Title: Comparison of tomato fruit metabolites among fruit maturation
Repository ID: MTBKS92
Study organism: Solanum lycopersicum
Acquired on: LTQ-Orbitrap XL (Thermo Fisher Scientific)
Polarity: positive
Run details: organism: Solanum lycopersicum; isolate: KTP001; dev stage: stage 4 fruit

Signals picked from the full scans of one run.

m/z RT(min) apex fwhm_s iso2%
219.187 34.01 1.3e5 19 -
577.791 34.01 4.5e4 11 -
577.869 34.07 3.9e4 9 -
327.113 34.13 5.3e4 17 -
199.316 34.16 6.1e4 9 -
285.170 34.16 3.5e4 114 -
327.102 34.22 6.3e4 19 -
577.648 34.26 4.1e4 9 -
360.238 34.35 3.4e4 16 -
199.310 34.46 6.5e4 24 -
199.307 34.46 4.0e4 21 -
327.090 34.46 3.9e4 14 -
190.053 34.46 3.7e4 33 -
253.090 34.46 3.7e4 12 -
113.133 34.49 6.8e4 1110 -
190.050 34.49 3.6e4 28 -
190.068 34.49 3.4e4 28 -
327.085 34.52 4.7e4 10 -
577.762 34.52 4.1e4 12 -
199.314 34.63 5.0e4 10 -
235.175 34.72 4.2e4 25 -
577.644 34.72 4.1e4 27 -
235.169 34.78 3.8e4 22 -
199.311 34.84 6.9e4 34 -
327.102 34.84 5.8e4 19 -
130.526 34.84 4.2e4 17 -
577.594 34.84 3.4e4 26 -
364.233 34.87 5.0e4 30 -
577.617 34.94 3.7e4 61 -
577.539 34.94 3.4e4 24 -
235.175 34.97 4.2e4 28 -
301.285 35.00 3.9e4 17 -
158.003 35.06 2.9e5 126 -
327.098 35.09 5.9e4 24 -
235.175 35.09 5.3e4 33 -
235.185 35.09 5.0e4 37 -
577.779 35.09 4.3e4 13 -
577.866 35.15 3.6e4 9 -
199.313 35.22 7.3e4 17 -
327.092 35.22 7.0e4 13 -
577.683 35.22 3.7e4 43 -
235.176 35.28 4.7e4 9 -
199.314 35.31 7.5e4 18 -
327.109 35.31 6.4e4 30 -
578.037 35.31 3.6e4 17 -
404.264 35.34 4.2e4 17 -
577.793 35.43 4.9e4 11 -
327.104 35.49 7.2e4 17 -
577.613 35.49 4.1e4 13 -
764.208 35.56 8.1e4 18 -
281.102 35.56 4.5e4 15 -
418.222 35.56 4.2e4 18 -
369.170 35.59 3.8e4 16 -
165.076 35.59 3.4e4 16 -
577.827 35.62 3.4e4 20 -
105.070 35.64 1.0e5 18 -
762.211 35.64 9.2e4 18 -
199.318 35.64 7.8e4 7 -
474.249 35.64 6.2e4 18 -
327.103 35.64 6.1e4 7 -
577.841 35.64 4.2e4 28 -
409.162 35.64 3.9e4 16 -
577.943 35.67 3.9e4 17 -
327.113 35.77 4.4e4 8 -
577.920 35.80 3.6e4 33 -
577.811 35.86 4.2e4 15 -
199.317 35.90 6.1e4 15 -
327.093 36.02 6.1e4 35 -
577.759 36.08 4.0e4 8 -
177.034 36.08 3.8e4 34 -
235.185 36.11 6.2e4 54 -
327.087 36.11 5.3e4 19 -
235.175 36.11 4.4e4 73 -
583.255 36.11 3.8e4 13 -
235.176 36.15 7.1e4 21 -
199.316 36.24 6.5e4 26 -
387.180 36.24 4.4e4 19 -
577.551 36.27 3.9e4 21 -
577.591 36.27 3.5e4 22 -
327.093 36.33 5.6e4 19 -
327.114 36.39 4.0e4 15 -
288.253 36.46 4.6e4 17 -
245.138 36.49 3.5e4 56 -
577.844 36.52 4.1e4 11 -
469.309 36.55 4.2e4 19 -
577.729 36.64 3.9e4 34 -
199.317 36.74 8.1e4 22 -
327.108 36.74 7.7e4 26 -
577.758 36.83 4.0e4 9 -
235.185 36.86 5.6e4 30 -
327.103 36.95 5.4e4 7 -
195.088 36.99 2.2e5 105 -
578.033 36.99 3.4e4 15 -
327.113 37.14 6.1e4 9 -
577.873 37.14 3.8e4 15 -
228.269 37.17 6.2e4 17 -
577.718 37.17 3.8e4 13 -
583.255 37.27 4.7e4 13 -
199.318 37.33 7.1e4 40 -
577.569 37.36 4.2e4 13 -
235.175 37.36 4.2e4 23 -
327.099 37.43 6.1e4 19 -
577.687 37.43 4.8e4 17 -
577.612 37.43 4.4e4 21 -
577.598 37.43 3.6e4 28 -
577.754 37.52 3.7e4 43 -
577.708 37.52 3.5e4 21 -
195.088 37.65 2.1e5 68 -
158.003 37.68 3.0e5 400 -
327.093 37.68 5.3e4 24 -
577.766 37.71 3.6e4 41 -
577.867 37.93 5.5e4 9 -
235.186 37.93 5.4e4 21 -
235.175 37.93 4.4e4 58 -
235.174 37.93 3.9e4 75 -
327.105 38.02 3.5e4 13 -
583.255 38.09 3.7e4 13 -
327.097 38.18 4.9e4 6 -
199.318 38.21 7.7e4 17 -
327.112 38.21 6.7e4 21 -
577.535 38.21 5.3e4 9 -
577.506 38.21 4.6e4 11 -
577.635 38.21 3.6e4 9 -
577.556 38.33 3.4e4 15 -
327.122 38.33 3.4e4 15 -
323.306 38.37 1.8e5 15 -
577.837 38.37 4.6e4 11 -
327.130 38.40 3.9e4 11 -
448.291 38.40 3.6e4 56 -
110.020 38.43 4.1e4 17 -
257.138 38.52 3.9e4 58 -
327.145 38.58 4.7e4 24 -
577.856 38.61 4.0e4 20 -
195.088 38.64 1.9e5 9 -
577.874 38.64 3.7e4 13 -
199.317 38.67 7.1e4 17 -
327.134 38.67 5.0e4 7 -
235.176 38.67 4.9e4 30 -
327.139 38.83 5.7e4 13 -
578.039 38.83 3.6e4 17 -
327.145 38.95 3.6e4 11 -
130.526 38.98 4.0e4 45 -
327.148 38.98 3.8e4 9 -
252.232 38.98 3.7e4 15 -
199.319 39.01 6.9e4 37 -
578.002 39.01 3.9e4 47 -
577.937 39.05 3.5e4 8 -
577.901 39.08 4.2e4 11 -
235.185 39.14 5.4e4 36 -
235.175 39.20 4.6e4 21 -
199.320 39.23 7.0e4 25 -
327.080 39.23 5.6e4 8 -
299.306 39.30 7.2e4 15 -
578.191 39.33 4.3e4 11 -
327.085 39.45 5.9e4 21 -
578.016 39.45 3.8e4 9 -
227.201 39.52 5.8e4 28 -
577.898 39.52 3.9e4 15 -
195.088 39.58 2.2e5 75 -
199.321 39.58 6.2e4 15 -
127.039 39.64 1.9e5 437 -
404.124 39.71 1.2e5 15 -
327.090 39.71 5.1e4 7 -
199.323 39.77 6.4e4 13 -
327.096 39.77 5.7e4 9 -
327.116 39.92 5.2e4 15 -
577.977 39.92 3.4e4 33 -
327.121 39.98 5.4e4 11 -
235.173 39.98 4.7e4 24 -
199.326 40.01 7.6e4 19 -
577.959 40.01 4.8e4 7 -
577.792 40.14 3.7e4 27 -
327.111 40.23 5.3e4 25 -
199.327 40.29 6.8e4 16 -
235.175 40.29 5.2e4 25 -
577.871 40.32 3.4e4 37 -
415.211 40.35 2.3e5 18 -
460.269 40.35 2.3e5 16 -
432.238 40.35 1.0e5 14 -
327.117 40.35 4.9e4 9 -
199.330 40.41 6.4e4 20 -
235.188 40.41 3.7e4 40 -
811.418 40.47 5.3e4 49 -
235.175 40.53 4.0e4 18 -
195.088 40.56 2.1e5 14 -
235.185 40.59 6.6e4 59 -
268.227 40.59 5.2e4 22 -
235.176 40.59 5.2e4 13 -
199.324 40.62 5.5e4 16 -
327.094 40.65 4.8e4 26 -
577.982 40.65 4.3e4 16 -
199.326 40.68 6.5e4 20 -
327.088 40.68 5.0e4 18 -
106.086 40.71 4.1e4 20 -
102.034 40.74 3.6e4 9 -
577.691 40.83 3.4e4 20 -
235.185 40.86 5.5e4 69 -
327.104 40.93 7.0e4 17 -
578.018 40.93 3.9e4 6 -
327.098 40.96 5.6e4 35 -
